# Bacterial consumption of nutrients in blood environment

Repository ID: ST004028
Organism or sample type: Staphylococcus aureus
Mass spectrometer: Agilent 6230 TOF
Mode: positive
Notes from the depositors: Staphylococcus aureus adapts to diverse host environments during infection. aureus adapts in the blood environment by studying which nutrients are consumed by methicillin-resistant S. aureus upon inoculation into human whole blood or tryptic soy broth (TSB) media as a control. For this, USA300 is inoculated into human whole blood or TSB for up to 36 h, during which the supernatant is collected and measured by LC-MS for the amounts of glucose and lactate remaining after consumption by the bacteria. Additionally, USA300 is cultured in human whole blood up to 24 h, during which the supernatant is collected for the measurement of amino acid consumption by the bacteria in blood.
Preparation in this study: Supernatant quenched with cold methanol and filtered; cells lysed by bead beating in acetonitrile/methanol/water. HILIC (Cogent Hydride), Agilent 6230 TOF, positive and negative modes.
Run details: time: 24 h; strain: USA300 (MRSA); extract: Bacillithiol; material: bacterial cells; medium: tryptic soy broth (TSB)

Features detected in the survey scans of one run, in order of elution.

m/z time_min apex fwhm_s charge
265.018 6.06 6.9e3 6 -
192.175 6.08 3.1e4 5 -
569.197 6.08 3.0e4 5 1
224.115 6.08 8.8e3 6 -
258.043 6.08 6.6e3 18 -
175.060 6.10 5.1e4 6 -
455.118 6.10 2.6e4 4 -
637.182 6.10 2.1e4 4 -
214.146 6.10 1.5e4 8 -
158.121 6.10 1.4e4 7 -
316.099 6.10 1.1e4 4 -
331.010 6.10 9.9e3 7 -
254.036 6.10 8.5e3 4 -
250.185 6.10 8.2e3 7 -
341.038 6.11 3.6e4 5 -
192.077 6.11 3.6e4 5 -
155.156 6.11 3.4e4 7 -
87.092 6.11 3.1e4 11 -
143.083 6.11 3.1e4 8 -
167.120 6.11 2.9e4 8 -
183.165 6.11 2.9e4 5 -
603.346 6.11 2.6e4 5 -
346.230 6.11 2.1e4 10 -
200.124 6.11 1.9e4 5 -
523.104 6.11 1.7e4 4 -
422.234 6.11 1.7e4 6 -
266.083 6.11 1.6e4 5 -
384.082 6.11 1.5e4 5 -
227.133 6.11 1.5e4 5 -
205.167 6.11 1.5e4 5 -
281.170 6.11 1.5e4 7 -
409.025 6.11 1.5e4 4 -
170.108 6.11 1.4e4 6 -
195.123 6.11 1.4e4 4 -
452.067 6.11 1.3e4 4 -
605.345 6.11 1.1e4 5 -
276.207 6.11 8.2e3 5 -
244.181 6.11 7.9e3 4 -
482.280 6.11 7.9e3 44 -
235.178 6.11 7.3e3 7 -
137.108 6.13 3.8e4 4 -
69.045 6.13 3.0e4 6 -
99.091 6.13 2.7e4 6 -
83.060 6.13 2.3e4 10 -
114.092 6.13 1.2e4 6 -
289.208 6.13 1.2e4 4 -
426.221 6.13 9.8e3 8 -
87.055 6.13 6.8e3 6 -
111.090 6.15 4.0e4 4 -
73.076 6.15 3.5e4 5 -
86.096 6.15 3.4e4 5 -
378.199 6.15 1.9e4 6 1
147.112 6.15 9.2e3 4 -
99.053 6.15 8.9e3 5 -
115.086 6.16 4.5e4 7 -
132.103 6.16 3.8e4 7 -
517.005 6.16 1.6e4 11 -
449.018 6.16 1.5e4 11 -
652.978 6.16 1.1e4 12 -
228.142 6.16 9.3e3 55 -
463.934 6.16 8.1e3 17 -
327.958 6.16 7.9e3 15 -
148.040 6.16 7.8e3 8 -
560.046 6.16 7.3e3 7 -
531.921 6.16 7.2e3 20 -
395.947 6.16 7.2e3 17 -
628.033 6.16 6.3e3 5 -
337.988 6.18 4.3e4 14 -
405.976 6.18 3.7e4 14 1
473.963 6.18 3.0e4 17 -
202.011 6.18 3.0e4 13 -
192.065 6.18 2.2e4 14 -
381.030 6.18 1.7e4 9 -
313.043 6.18 1.7e4 10 -
233.093 6.18 1.2e4 16 -
584.991 6.18 1.2e4 13 -
216.077 6.18 1.1e4 13 -
243.038 6.18 1.0e4 11 -
120.103 6.18 9.0e3 9 -
720.964 6.18 8.9e3 13 -
856.936 6.18 7.7e3 13 -
189.065 6.18 7.4e3 17 -
924.923 6.18 7.3e3 14 -
667.894 6.18 6.8e3 19 -
914.620 6.18 6.4e3 21 1
928.635 6.18 6.2e3 20 -
260.054 6.18 6.2e3 15 -
992.909 6.18 6.2e3 13 -
541.949 6.20 2.1e4 18 -
609.936 6.20 1.8e4 19 -
108.079 6.20 1.5e4 16 -
330.272 6.21 6.3e3 9 -
735.880 6.21 5.9e3 20 -
745.909 6.23 1.4e4 21 -
949.867 6.23 9.0e3 20 -
166.093 6.23 7.1e3 5 -
101.087 6.23 6.1e3 19 -
267.984 6.25 2.2e4 95 -
165.112 6.25 1.6e4 56 -
677.922 6.25 1.5e4 19 -
258.039 6.26 1.8e4 134 -
813.895 6.26 1.3e4 20 -
881.882 6.26 1.1e4 19 -
1085.840 6.26 6.9e3 22 -
1017.854 6.31 8.1e3 20 -
803.866 6.33 6.0e3 21 -
341.226 6.43 7.9e3 10 -
147.109 6.43 7.0e3 20 -
183.091 6.45 7.1e3 32 -
235.134 6.48 8.3e3 16 -
329.077 6.48 6.3e3 19 -
251.143 6.50 3.7e4 15 1
261.090 6.50 2.0e4 20 -
94.065 6.50 8.4e3 17 -
143.067 6.50 8.0e3 45 -
126.128 6.53 8.3e3 36 -
420.892 6.58 1.4e4 127 -
906.825 6.60 1.9e4 57 -
556.866 6.61 1.6e4 91 -
241.023 6.61 1.4e4 128 -
828.811 6.61 1.3e4 56 -
199.995 6.63 5.1e4 123 -
770.853 6.63 2.7e4 57 1
566.210 6.63 2.2e4 17 -
974.811 6.63 1.8e4 52 -
335.972 6.63 1.7e4 90 -
905.455 6.63 1.6e4 17 1
1042.798 6.63 1.4e4 53 1
692.838 6.63 1.4e4 61 -
624.852 6.63 1.4e4 62 -
284.917 6.63 9.6e3 135 -
352.905 6.65 1.6e4 132 -
760.825 6.65 1.3e4 57 -
1110.784 6.65 1.3e4 50 -
1100.755 6.65 9.6e3 51 -
490.877 6.65 6.3e3 93 -
430.240 6.66 2.9e4 19 2
464.231 6.66 1.6e4 18 2
488.879 6.66 1.5e4 103 -
396.244 6.66 1.3e4 19 -
679.513 6.66 1.1e4 15 -
1168.742 6.66 8.6e3 53 -
770.158 6.66 7.0e3 68 -
680.500 6.66 6.9e3 16 -
973.442 6.66 6.3e3 18 1
717.475 6.66 6.2e3 18 1
498.908 6.68 5.2e4 67 -
566.894 6.68 4.4e4 63 1
634.881 6.68 3.9e4 62 1
417.047 6.68 2.9e4 58 -
532.218 6.68 2.8e4 17 2
358.987 6.68 2.6e4 59 -
566.712 6.68 1.1e4 15 -
771.154 6.68 6.4e3 70 -
634.200 6.68 6.2e3 14 -
88.112 6.70 1.7e4 70 -
174.036 6.70 1.0e4 138 -
600.207 6.70 1.0e4 16 2
1178.770 6.70 1.0e4 55 -
416.052 6.70 9.6e3 61 -
838.839 6.71 2.5e4 56 1
767.158 6.71 1.9e4 174 -
284.999 6.71 1.6e4 91 -
964.783 6.71 1.2e4 53 -
1032.769 6.71 1.0e4 54 1
160.100 6.71 7.6e3 21 -
362.249 6.71 6.5e3 15 -
352.987 6.73 1.2e4 91 -
217.011 6.75 3.3e4 123 -
702.867 6.76 3.4e4 32 -
415.050 6.80 4.2e4 60 -
471.112 6.83 2.0e4 56 -
360.985 6.83 1.7e4 57 -
619.434 6.83 1.1e4 25 1
125.105 6.83 7.2e3 103 -
452.197 6.83 6.5e3 12 -
896.797 6.86 1.2e4 52 -
473.110 6.88 1.3e4 56 -
260.169 6.88 6.0e3 64 -
928.635 6.90 9.4e3 47 -
914.620 6.90 6.8e3 38 -
458.386 7.00 6.4e3 147 -
266.163 7.00 5.9e3 82 -
237.127 7.01 3.4e4 20 1
220.111 7.03 5.1e4 20 1
247.079 7.03 1.5e4 20 -
216.149 7.08 6.5e3 20 -
185.167 7.11 7.7e3 35 -
523.231 7.18 1.2e4 12 1
208.070 7.21 6.2e3 70 -
275.054 7.30 6.7e3 107 -
978.646 7.30 6.3e3 36 1
907.891 7.33 6.3e3 16 -
364.004 7.35 2.5e4 13 -
216.928 7.35 2.0e4 138 -
499.977 7.35 1.6e4 14 -
556.094 7.35 8.4e3 12 -
703.935 7.35 8.4e3 15 -
501.047 7.35 7.8e3 10 -
771.920 7.35 7.5e3 15 -
569.032 7.35 6.7e3 8 -
625.920 7.35 6.3e3 15 -
839.905 7.35 6.2e3 14 -
421.962 7.35 6.0e3 11 -
201.066 7.36 5.3e4 11 1
174.116 7.36 4.5e4 12 1
228.027 7.36 4.1e4 12 1
218.082 7.36 3.0e4 11 1
298.148 7.36 2.6e4 11 1
274.034 7.36 2.6e4 11 -
431.991 7.36 2.0e4 12 -
259.109 7.36 1.6e4 11 -
297.084 7.36 1.4e4 9 -
433.060 7.36 9.8e3 10 -
624.081 7.36 7.5e3 12 -
286.071 7.36 6.7e3 11 -
218.925 7.36 6.6e3 138 -
419.051 7.38 2.7e4 69 -
242.095 7.38 1.4e4 10 -
420.121 7.38 1.3e4 11 -
567.964 7.38 1.2e4 14 -
635.949 7.38 1.0e4 14 -
269.054 7.38 9.8e3 11 -
365.074 7.38 9.6e3 9 -
488.108 7.40 9.7e3 12 -
351.064 7.43 3.2e4 69 1
956.670 7.43 9.6e3 55 1
269.105 7.45 7.7e3 13 -
208.075 7.46 6.3e3 16 -
487.039 7.48 1.4e4 62 -
623.012 7.50 8.5e3 60 -
231.150 7.53 9.7e3 38 -
133.007 7.55 8.5e3 134 -
133.064 7.56 1.3e4 12 -
555.025 7.56 1.0e4 60 -
177.029 7.56 6.7e3 16 -
167.096 7.63 1.7e4 82 -
440.220 7.63 1.3e4 145 -
329.291 7.63 7.0e3 33 -
165.067 7.68 1.8e4 13 -
143.081 7.68 1.6e4 18 -
208.070 7.68 6.3e3 50 -
558.863 7.68 6.3e3 23 -
690.998 7.73 6.2e3 62 -
296.111 7.76 6.1e3 18 -
395.010 7.81 7.4e3 14 -
349.190 7.83 1.5e4 148 -
327.022 7.83 1.1e4 16 -
462.998 7.83 6.3e3 14 -
130.053 7.83 6.0e3 15 -
252.141 7.85 1.0e4 38 -
191.049 7.86 3.5e4 20 -
259.035 7.86 1.2e4 14 -
165.100 7.86 1.2e4 19 -
312.119 7.88 9.1e3 85 -
151.086 7.93 2.1e4 67 -
183.091 7.95 9.3e3 23 -
329.286 7.95 6.7e3 4 -
394.248 7.95 6.4e3 161 -
148.079 7.95 6.1e3 7 -
97.017 7.96 1.4e4 61 -
192.113 7.96 7.3e3 63 -
370.059 7.96 6.1e3 19 -
150.024 7.98 7.4e3 138 -
90.092 8.00 3.2e4 83 -
348.079 8.00 9.3e3 19 -
157.099 8.03 2.3e4 18 1
385.163 8.05 8.3e3 154 -
437.243 8.05 7.9e3 117 -
83.049 8.05 7.8e3 34 -
465.261 8.05 6.9e3 107 -
237.128 8.06 8.1e3 19 -
1001.370 8.08 9.4e3 155 -
72.081 8.08 8.1e3 161 -
266.163 8.08 6.7e3 55 -
329.290 8.08 6.6e3 9 -
220.108 8.10 1.3e4 18 -
199.096 8.10 6.4e3 16 -
220.074 8.13 1.4e4 17 -
198.096 8.15 4.7e4 19 -
400.318 8.18 9.8e3 161 -
216.138 8.18 7.6e3 11 -
141.089 8.20 3.1e4 131 -
477.010 8.20 6.4e3 67 -
490.222 8.21 1.3e4 94 1
210.107 8.21 1.2e4 13 -
152.071 8.23 3.9e4 138 -
108.042 8.23 3.6e4 148 -
537.400 8.23 2.2e4 67 -
360.985 8.23 1.4e4 82 -
262.098 8.23 7.7e3 64 -
143.072 8.23 6.5e3 23 -
188.109 8.23 6.0e3 15 -
283.077 8.25 4.3e4 83 -
102.091 8.25 4.3e4 164 -
341.119 8.25 1.6e4 84 -
409.024 8.25 8.8e3 53 -
413.329 8.25 7.6e3 160 -
226.087 8.26 2.5e4 34 -
324.103 8.26 2.2e4 79 -
111.043 8.26 1.8e4 142 -
264.115 8.26 6.7e3 29 -
726.463 8.26 6.3e3 78 1
124.075 8.28 4.7e4 141 -
559.523 8.28 2.8e4 149 1
125.060 8.28 2.8e4 145 -
355.289 8.28 2.4e4 86 -
587.554 8.28 8.9e3 147 -
431.176 8.28 6.9e3 79 -
216.134 8.28 6.4e3 13 -
421.241 8.30 1.2e4 101 -
196.100 8.30 8.6e3 131 -
457.355 8.30 7.7e3 158 -
403.209 8.30 6.3e3 91 -
412.152 8.31 1.5e4 82 1
163.004 8.31 1.2e4 69 -
168.103 8.31 1.1e4 140 -
389.142 8.31 1.1e4 67 -
82.945 8.31 9.2e3 69 -
262.102 8.31 8.9e3 20 -
538.402 8.31 8.4e3 63 -
138.991 8.31 7.9e3 67 -
215.132 8.31 6.6e3 81 -
107.047 8.31 6.2e3 123 -
359.134 8.31 6.1e3 69 -
169.091 8.33 3.1e4 135 -
155.069 8.33 2.9e4 63 -
110.058 8.33 2.4e4 146 -
341.037 8.33 9.5e3 44 -
562.245 8.33 6.6e3 89 -
61.030 8.33 6.2e3 39 -
80.948 8.35 2.8e4 80 -
217.112 8.35 2.0e4 140 -
256.053 8.35 1.2e4 71 -
429.325 8.35 1.2e4 161 -
717.347 8.35 1.1e4 89 -
507.225 8.35 9.9e3 96 -
273.173 8.35 6.3e3 87 -
170.146 8.35 6.1e3 7 -
371.125 8.36 2.4e4 75 -
406.336 8.36 2.0e4 80 -
180.020 8.36 1.7e4 76 -
171.189 8.36 1.5e4 67 -
430.168 8.36 1.2e4 72 -
429.169 8.36 1.1e4 68 -
264.114 8.36 7.6e3 46 -
265.185 8.36 7.1e3 77 -
250.187 8.36 7.1e3 58 -
182.018 8.36 6.8e3 47 -
769.307 8.36 6.5e3 49 -
399.315 8.38 3.4e4 161 -
471.113 8.38 1.7e4 72 -
182.117 8.38 1.6e4 146 -
385.299 8.38 1.3e4 169 1
87.056 8.38 7.9e3 43 -
685.436 8.38 6.8e3 45 -
303.128 8.38 6.7e3 40 -
151.130 8.38 6.7e3 57 -
197.037 8.38 6.6e3 48 -
356.291 8.38 6.6e3 65 -
284.082 8.38 6.1e3 71 -
150.130 8.40 4.1e4 59 -
189.127 8.40 2.6e4 28 -
194.123 8.40 2.2e4 71 -
129.103 8.40 2.2e4 69 -
769.156 8.40 1.6e4 98 -
165.094 8.40 1.3e4 7 -
198.121 8.40 1.2e4 7 -
543.158 8.40 1.2e4 42 -
341.270 8.40 9.8e3 63 -
447.171 8.40 9.1e3 6 -
743.478 8.40 6.0e3 56 -
127.074 8.41 1.8e4 142 -
158.157 8.41 1.2e4 65 -
473.110 8.41 1.1e4 63 -
69.045 8.41 9.8e3 53 -
370.228 8.41 7.7e3 132 -
422.236 8.41 6.6e3 31 -
712.099 8.41 6.4e3 89 -
166.090 8.43 2.0e4 67 -
254.118 8.43 1.0e4 23 -
247.097 8.43 9.4e3 75 -
312.238 8.45 1.5e4 52 -
185.119 8.45 1.4e4 67 -
521.177 8.45 1.3e4 38 -
144.985 8.45 1.1e4 53 -
768.160 8.45 8.5e3 98 -
266.165 8.45 7.6e3 35 -
302.122 8.46 4.1e4 75 -
319.138 8.46 2.9e4 91 1
85.079 8.46 1.8e4 45 -
210.121 8.46 1.1e4 27 -
99.092 8.46 8.0e3 60 -
187.229 8.46 6.0e3 79 -
88.076 8.48 3.5e4 71 -
143.118 8.48 8.6e3 73 -
346.050 8.48 7.1e3 15 -
132.140 8.50 4.3e4 43 -
147.106 8.50 1.7e4 40 -
711.096 8.50 1.6e4 95 -
